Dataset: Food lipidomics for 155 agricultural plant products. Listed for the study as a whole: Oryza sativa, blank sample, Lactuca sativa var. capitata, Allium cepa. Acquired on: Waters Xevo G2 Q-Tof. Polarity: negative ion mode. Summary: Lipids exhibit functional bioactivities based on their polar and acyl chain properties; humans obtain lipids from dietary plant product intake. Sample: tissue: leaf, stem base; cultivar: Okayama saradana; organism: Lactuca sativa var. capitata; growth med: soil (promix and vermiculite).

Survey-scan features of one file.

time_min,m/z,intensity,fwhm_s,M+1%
8.24,672.473,5.2e2,3,-
8.24,134.037,2.9e2,1,-
8.24,123.057,1.9e2,1,-
8.25,937.542,2.7e2,2,-
8.25,144.884,3.4e2,2,-
8.25,791.420,2.0e2,1,-
8.26,1275.835,2.9e2,2,-
8.26,195.808,2.5e2,2,-
8.26,322.715,2.2e2,4,-
8.26,674.472,2.0e2,1,-
8.26,1278.849,1.6e2,4,-
8.27,756.436,1.4e2,4,-
8.27,697.472,3.7e2,1,48
8.27,123.053,3.0e2,1,-
8.27,1109.885,2.7e2,1,-
8.27,324.716,1.8e2,2,-
8.27,197.809,6.6e2,1,-
8.27,758.455,2.1e2,3,-
8.28,106.041,1.6e2,3,-
8.28,1277.850,2.5e2,1,-
8.29,1275.850,5.4e2,2,-
8.29,694.458,4.0e2,6,-
8.29,124.051,2.0e2,2,-
8.29,123.058,1.8e2,2,-
8.30,1276.861,3.7e2,3,42
8.30,485.281,2.6e2,2,-
8.30,180.839,6.9e2,11,-
8.30,696.474,4.7e2,3,-
8.30,937.533,2.2e2,2,-
8.31,683.646,4.0e2,2,-
8.31,669.450,5.0e2,1,-
8.31,694.447,4.3e2,5,-
8.31,197.809,2.4e2,2,-
8.31,758.469,1.7e2,1,-
8.31,563.577,6.4e2,1,-
8.31,589.600,6.3e2,2,-
8.31,322.711,3.7e2,1,-
8.32,698.481,2.1e2,2,-
8.32,937.548,2.1e2,1,-
8.32,756.452,1.8e2,2,-
8.34,158.977,6.3e2,3,-
8.34,134.036,2.1e2,1,-
8.34,157.929,1.9e2,2,-
8.34,1108.878,2.1e2,2,-
8.34,320.718,1.9e2,1,-
8.35,698.490,1.5e2,2,-
8.35,159.976,1.5e2,1,-
8.35,684.632,3.8e2,4,-
8.35,124.052,2.2e2,5,-
8.36,144.882,3.1e2,5,-
8.36,670.449,2.1e2,5,-
8.36,793.435,3.1e2,2,-
8.36,952.506,2.4e2,3,-
8.36,699.496,2.1e2,2,-
8.36,142.886,1.8e2,1,-
8.36,106.042,1.7e2,2,-
8.36,938.531,2.9e2,5,90
8.36,195.813,2.7e2,3,-
8.36,324.719,2.0e2,1,-
8.36,802.557,1.6e2,1,-
8.37,683.628,5.4e2,1,-
8.37,937.544,2.6e2,1,-
8.37,1011.790,1.8e2,2,-
8.38,696.469,5.2e2,4,-
8.38,101.935,1.6e2,3,-
8.38,195.807,1.5e2,2,-
8.38,100.935,6.4e2,3,-
8.39,322.716,4.2e2,1,-
8.40,137.011,1.5e2,2,-
8.40,1012.810,2.0e2,1,-
8.41,734.464,2.5e2,3,-
8.41,999.824,1.8e2,2,-
8.41,951.509,1.9e2,5,-
8.41,485.286,3.4e2,2,-
8.42,148.051,2.1e2,2,-
8.42,778.445,1.6e2,1,-
8.42,322.717,2.2e2,2,-
8.43,697.482,4.7e2,5,-
8.43,683.635,3.5e2,1,-
8.43,1021.821,2.2e2,1,-
8.43,694.442,3.2e2,2,-
8.44,106.041,3.4e2,2,-
8.44,691.433,2.3e2,4,-
8.44,199.809,1.5e2,4,-
8.44,696.471,6.2e2,9,-
8.46,100.933,6.6e2,2,-
8.46,197.809,3.3e2,1,-
8.46,144.882,2.9e2,3,-
8.46,136.052,3.0e2,1,-
8.46,322.712,2.3e2,2,-
8.46,142.884,1.8e2,2,-
8.46,697.473,4.5e2,2,-
8.46,694.457,2.7e2,2,-
8.49,197.806,3.8e2,2,-
8.49,219.847,3.3e2,3,-
8.49,320.721,3.1e2,2,-
8.49,123.057,2.6e2,5,-
8.49,124.056,1.7e2,3,-
8.49,106.044,1.5e2,1,-
8.49,320.714,4.7e2,2,-
8.49,322.719,2.9e2,3,-
8.50,137.040,1.7e2,2,-
8.52,139.008,2.7e2,2,-
8.52,150.067,2.4e2,2,-
8.52,734.450,1.6e2,3,-
8.52,226.900,1.5e2,3,-
8.52,106.040,2.2e2,2,-
8.53,669.449,5.4e2,3,59
8.53,697.473,3.5e2,2,-
8.53,951.510,1.8e2,1,-
8.54,694.458,3.3e2,2,-
8.54,937.531,3.2e2,2,72
8.54,197.810,2.7e2,4,-
8.54,673.455,2.7e2,2,-
8.54,101.933,2.1e2,2,-
8.54,485.280,1.6e2,3,-
8.55,201.956,4.2e2,2,-
8.55,134.038,2.9e2,2,-
8.55,158.977,6.0e2,4,-
8.55,870.619,1.8e2,2,-
8.56,221.845,2.6e2,1,-
8.56,136.044,1.9e2,1,-
8.57,142.877,3.5e2,2,-
8.57,120.060,2.7e2,1,-
8.58,195.812,3.4e2,2,-
8.58,672.466,6.6e2,3,-
8.58,127.051,2.7e2,5,-
8.59,144.881,5.5e2,1,-
8.59,195.806,2.1e2,3,-
8.59,763.460,2.4e2,2,-
8.60,110.036,2.3e2,3,-
8.60,732.436,1.8e2,2,-
8.60,320.717,4.3e2,2,-
8.60,197.808,2.8e2,5,-
8.60,758.448,2.1e2,2,-
8.61,670.453,1.7e2,3,-
8.61,130.040,1.5e2,3,-
8.62,729.428,1.5e2,3,-
8.62,148.048,3.7e2,2,-
8.62,144.884,2.7e2,1,-
8.62,199.802,1.6e2,3,-
8.63,778.437,2.5e2,2,-
8.63,134.033,1.6e2,2,-
8.64,697.483,4.3e2,5,-
8.64,124.053,2.0e2,2,-
8.64,158.975,4.5e2,3,-
8.64,187.939,1.8e2,1,-
8.64,123.056,1.5e2,1,-
8.65,219.849,1.8e2,2,-
8.65,691.434,2.3e2,2,-
8.66,697.466,3.6e2,1,-
8.66,322.715,3.1e2,7,-
8.66,115.919,1.5e2,1,-
8.66,618.634,3.0e2,2,-
8.67,110.034,1.6e2,3,-
8.67,691.429,1.8e2,4,-
8.67,107.025,1.6e2,2,-
8.68,757.442,5.4e2,2,-
8.68,697.483,5.6e2,1,33
8.68,158.973,4.9e2,1,-
8.68,696.463,4.2e2,3,-
8.68,195.810,2.3e2,2,-
8.69,106.041,2.9e2,2,-
8.69,124.051,5.1e2,2,-
8.70,199.804,1.5e2,2,-
8.70,694.446,3.4e2,5,-
8.70,937.537,2.4e2,2,-
8.70,136.051,2.0e2,2,-
8.71,672.475,4.3e2,2,-
8.71,757.454,1.6e2,1,-
8.72,729.417,1.7e2,3,-
8.72,144.879,3.6e2,3,-
8.72,734.467,2.0e2,1,-
8.72,286.754,1.9e2,2,-
8.73,938.536,4.3e2,1,-
8.74,102.935,2.3e2,1,-
8.74,199.807,1.8e2,2,-
8.74,219.844,1.8e2,4,-
8.75,148.054,2.4e2,3,-
8.75,793.432,1.9e2,2,-
8.75,322.715,4.5e2,2,-
8.76,672.471,6.0e2,4,-
8.76,124.055,2.2e2,2,-
8.76,142.883,4.1e2,2,-
8.76,320.717,2.9e2,1,-
8.77,144.887,2.7e2,1,-
8.77,952.505,2.3e2,3,-
8.77,136.051,1.5e2,1,-
8.78,696.472,5.9e2,5,-
8.79,137.038,1.6e2,1,-
8.79,123.057,2.7e2,3,-
8.79,938.531,1.8e2,1,-
8.79,1136.923,1.6e2,2,-
8.79,195.816,2.0e2,3,-
8.79,939.547,1.8e2,2,-
8.80,791.431,2.3e2,2,-
8.80,106.041,2.3e2,2,-
8.80,199.805,1.8e2,4,-
8.81,136.054,3.2e2,2,-
8.81,870.621,2.6e2,3,-
